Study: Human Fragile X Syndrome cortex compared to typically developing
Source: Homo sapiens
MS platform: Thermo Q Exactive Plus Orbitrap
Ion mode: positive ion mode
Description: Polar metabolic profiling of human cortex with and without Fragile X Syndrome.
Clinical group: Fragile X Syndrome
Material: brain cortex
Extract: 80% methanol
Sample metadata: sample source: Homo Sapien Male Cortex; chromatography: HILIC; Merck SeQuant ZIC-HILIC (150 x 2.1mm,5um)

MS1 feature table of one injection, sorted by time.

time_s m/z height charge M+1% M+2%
836 79.022 3.7e4 - - -
837 170.118 5.4e4 - - -
839 884.786 6.9e4 - - -
839 255.232 4.1e4 - - -
840 884.894 5.2e4 - - -
840 111.117 3.8e4 - - -
840 186.185 3.7e4 - - -
842 988.525 1.2e5 - - -
843 933.607 7.5e4 - - -
843 305.218 5.5e4 - - -
843 109.076 4.6e4 - - -
843 212.106 4.3e4 - - -
843 164.067 3.3e4 - - -
845 884.946 7.4e4 - - -
845 164.128 4.4e4 - - -
846 988.703 8.1e4 - - -
846 223.096 3.7e4 - - -
847 933.719 1.2e5 - - -
849 243.185 7.9e4 - - -
849 988.762 6.3e4 - - -
849 73.077 4.3e4 - - -
850 933.939 1.0e5 - - -
850 115.063 5.0e4 - - -
852 118.083 4.4e4 - - -
852 124.076 4.1e4 - - -
852 152.107 3.3e4 - - -
853 884.787 5.1e4 - - -
853 297.242 4.3e4 - - -
853 166.046 3.4e4 - - -
855 933.996 6.8e4 - - -
855 139.075 3.7e4 - - -
856 187.096 4.9e4 - - -
856 136.112 4.6e4 - - -
856 222.112 4.5e4 - - -
858 202.922 4.6e4 - - -
858 122.071 3.9e4 - - -
858 198.185 3.7e4 - - -
858 98.072 3.3e4 - - -
859 840.500 5.1e4 - - -
861 74.099 5.8e4 - - -
